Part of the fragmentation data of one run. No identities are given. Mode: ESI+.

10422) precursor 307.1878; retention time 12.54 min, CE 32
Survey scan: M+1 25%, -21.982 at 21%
70.960 0.027
80.948 0.070
84.959 0.052
194.766 0.031
206.885 0.037
218.867 0.041
220.878 0.059
222.886 0.047
233.080 0.031
260.902 0.032
278.845 0.037
292.918 0.054
307.191 1.000

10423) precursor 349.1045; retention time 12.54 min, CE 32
99.080 0.045
139.016 0.200
196.974 0.075
215.024 0.064
219.903 0.033
272.982 0.831
349.103 1.000

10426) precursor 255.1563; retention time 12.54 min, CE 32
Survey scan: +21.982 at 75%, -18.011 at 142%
80.948 0.132
84.960 0.903
98.985 0.207
139.073 0.167
164.990 0.193
195.001 0.188
196.920 0.198
199.098 0.131
208.977 0.300
213.010 0.422
222.994 0.439
225.044 0.130
226.989 0.198
227.027 0.134
240.939 0.273
241.005 0.290
241.047 0.153
255.156 1.000

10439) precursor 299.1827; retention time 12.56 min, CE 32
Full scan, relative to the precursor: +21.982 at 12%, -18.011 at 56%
84.960 0.033
105.936 0.022
149.189 0.020
171.081 0.024
232.857 0.019
239.061 0.040
255.863 0.039
269.003 0.024
271.860 0.025
272.859 0.020
281.054 0.034
283.044 0.040
285.031 0.057
285.864 0.043
299.185 1.000

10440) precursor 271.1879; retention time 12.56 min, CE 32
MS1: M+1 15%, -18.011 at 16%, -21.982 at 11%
56.965 0.006
84.959 0.025
211.940 0.008
224.903 0.009
224.957 0.013
225.080 0.028
243.091 0.046
256.907 0.007
257.038 0.007
257.106 0.011
261.103 0.010
271.188 1.000

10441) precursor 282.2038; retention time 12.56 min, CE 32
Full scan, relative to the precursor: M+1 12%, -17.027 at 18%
250.178 1.000
250.238 0.043
282.207 0.801

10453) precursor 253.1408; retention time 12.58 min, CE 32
69.070 0.035
80.949 0.044
84.960 0.298
98.984 0.865
163.007 0.058
175.007 0.073
197.119 0.059
206.926 0.061
208.978 0.047
221.154 0.083
225.082 0.102
238.946 0.117
239.100 0.045
243.090 0.166
253.138 1.000

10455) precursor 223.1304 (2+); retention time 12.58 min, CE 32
84.960 0.044
207.032 0.069
225.043 1.000
227.024 0.100

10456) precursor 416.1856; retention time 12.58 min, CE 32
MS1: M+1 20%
55.935 0.205
71.929 0.102
72.937 0.165
90.947 0.165
115.955 0.091
128.963 0.099
142.940 0.098
215.038 0.128
227.037 0.167
244.038 0.672
245.047 0.433
262.052 0.454
267.065 0.089
274.054 0.091
366.151 0.289
370.198 0.143
384.165 1.000
402.175 0.292

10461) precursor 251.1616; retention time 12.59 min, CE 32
80.948 0.060
84.960 0.067
98.984 1.000
99.080 0.044
143.001 0.056
161.011 0.085
173.010 0.193
174.992 0.086
188.971 0.102
206.980 0.138
218.979 0.075
219.018 0.059
236.992 0.094

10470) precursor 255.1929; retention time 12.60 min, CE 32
84.960 1.000
98.984 0.159
139.074 0.218
164.990 0.164
168.925 0.146
195.001 0.208
196.920 0.174
208.979 0.363
209.117 0.596
213.010 0.448
222.995 0.469
223.172 0.236
226.990 0.193
227.027 0.174
237.111 0.241
240.939 0.283
241.004 0.264
241.043 0.183

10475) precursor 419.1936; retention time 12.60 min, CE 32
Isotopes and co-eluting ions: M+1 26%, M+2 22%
99.872 0.207
137.925 0.212
387.167 1.000

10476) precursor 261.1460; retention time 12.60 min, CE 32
74.031 0.158
80.949 0.249
84.959 0.565
135.013 1.000
153.025 0.532
168.922 0.268
169.927 0.220
186.930 0.232
188.875 0.213
201.044 0.283
204.938 0.212
214.871 0.162
214.962 0.369
218.868 0.209
232.881 0.185
232.969 0.200
233.107 0.308
247.052 0.468

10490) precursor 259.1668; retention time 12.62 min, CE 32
84.960 0.319
127.051 0.065
168.925 0.230
185.928 0.185
186.936 0.060
194.939 0.060
203.938 0.258
212.946 0.485
213.081 0.071
213.961 0.312
215.041 0.076
218.869 0.171
227.975 0.071
230.959 0.190
231.093 0.107
231.971 0.133
245.050 0.291
259.169 1.000

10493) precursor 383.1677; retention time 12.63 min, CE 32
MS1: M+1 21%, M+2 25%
80.948 0.289
121.063 1.000
123.043 0.624
135.078 0.376
137.059 0.906
264.067 0.244
268.063 0.344
295.081 0.662
327.077 0.354
351.145 0.453
369.162 0.245

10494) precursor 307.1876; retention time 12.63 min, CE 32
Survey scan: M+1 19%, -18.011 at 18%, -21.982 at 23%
80.948 0.282
84.959 0.488
202.872 0.328
203.105 0.270
204.879 0.186
212.040 0.173
220.882 0.514
222.883 0.243
247.011 0.310
260.900 0.223
261.117 0.528
279.126 1.000
292.917 0.192

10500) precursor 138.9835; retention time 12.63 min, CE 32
60.901 1.000
101.510 0.902

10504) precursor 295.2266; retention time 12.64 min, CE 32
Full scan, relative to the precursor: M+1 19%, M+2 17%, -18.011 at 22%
67.054 0.104
81.070 0.125
93.070 0.082
95.085 0.100
97.101 0.105
99.080 0.112
107.086 0.107
109.101 0.109
113.097 0.088
125.096 0.149
151.113 0.086
165.128 0.145
189.112 0.121
208.883 0.123
236.878 0.128
250.894 0.116
277.216 0.617
295.230 1.000

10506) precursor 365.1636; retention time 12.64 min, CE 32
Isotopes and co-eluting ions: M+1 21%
218.871 0.117
221.012 0.119
239.023 0.165
247.064 0.088
257.032 0.059
257.086 0.116
265.075 0.072
275.095 0.111
277.076 0.089
293.106 0.082
295.085 0.387
303.126 0.178
307.156 0.079
313.094 0.212
321.136 0.393
336.933 0.164
339.147 0.087
351.148 1.000

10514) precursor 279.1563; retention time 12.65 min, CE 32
72.937 0.135
80.948 0.173
84.960 0.341
149.024 1.000
181.102 0.131
208.884 0.199
217.001 0.198
232.928 0.347
233.069 0.243
235.011 0.191
235.171 0.133
235.894 0.137
236.172 0.163
237.176 0.779
247.012 0.132
250.935 0.131
251.078 0.188
265.023 0.125

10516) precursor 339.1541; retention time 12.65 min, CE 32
62.982 1.000
107.087 0.254
202.873 0.739
218.867 0.464
220.884 0.703
302.781 0.256
304.941 0.513
310.931 0.635
311.047 0.406
321.261 0.306
322.955 0.726

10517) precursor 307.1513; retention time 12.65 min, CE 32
68.039 0.424
80.949 0.524
84.960 1.000
191.023 0.559
202.875 0.614
220.880 0.895
221.884 0.437
222.887 0.585
261.114 0.499
279.130 0.973

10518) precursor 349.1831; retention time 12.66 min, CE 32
80.948 0.030
84.960 0.092
99.081 0.034
139.015 0.093
215.023 0.034
272.981 0.355
317.146 0.047
335.153 0.087
349.187 1.000

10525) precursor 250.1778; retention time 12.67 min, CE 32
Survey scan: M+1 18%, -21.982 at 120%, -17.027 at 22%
82.946 0.027
84.960 0.029
98.984 0.183
145.967 0.024
157.892 0.025
161.014 0.027
173.012 0.033
188.968 0.031
203.897 0.046
206.980 0.046
221.907 0.035
232.073 0.025
236.989 0.034
250.180 1.000

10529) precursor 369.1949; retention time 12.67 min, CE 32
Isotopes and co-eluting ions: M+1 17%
95.086 0.008
147.116 0.011
161.134 0.009
199.065 0.014
221.085 0.056
223.065 0.015
237.082 0.010
239.095 0.169
241.074 0.039
243.087 0.014
255.092 0.019
257.106 0.141
259.085 0.026
269.108 0.009
275.118 0.011
333.172 0.040
351.187 0.034
369.195 1.000

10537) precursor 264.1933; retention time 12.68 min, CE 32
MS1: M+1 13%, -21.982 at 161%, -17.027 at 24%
54.008 0.645
84.960 0.973
146.975 0.888
194.911 0.619
208.883 1.000
220.995 0.918
235.919 0.726

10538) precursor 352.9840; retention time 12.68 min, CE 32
353.021 0.007
353.230 1.000

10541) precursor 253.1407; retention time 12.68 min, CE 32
56.965 0.068
84.960 0.404
98.984 1.000
144.996 0.084
148.107 0.068
175.006 0.096
176.990 0.072
194.955 0.063
197.116 0.067
206.927 0.114
220.932 0.059
221.007 0.070
221.157 0.060
224.938 0.079
238.875 0.072
238.945 0.234
239.094 0.076
253.138 0.493

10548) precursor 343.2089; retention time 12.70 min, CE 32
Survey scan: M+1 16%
84.960 0.017
311.112 0.025
329.118 0.012
343.209 1.000

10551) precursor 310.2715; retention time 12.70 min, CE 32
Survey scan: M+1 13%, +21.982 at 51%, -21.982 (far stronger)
72.937 0.026
84.960 0.248
144.959 0.019
149.059 0.025
176.984 0.022
208.884 0.032
218.866 0.025
236.003 0.020
236.879 0.031
241.039 0.054
263.898 0.023
279.053 0.024
295.916 0.020
296.916 0.060
297.064 0.110
310.272 1.000

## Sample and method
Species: Homo sapiens
Mass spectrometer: Thermo Q Exactive HF-X Orbitrap
This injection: run type: standard; material: NIST SRM 1950 blood plasma; chromatography: Reversed phase; Acquity UPLC HSS T3 C18 (100 x 2.1mm, 1.8um)
Study: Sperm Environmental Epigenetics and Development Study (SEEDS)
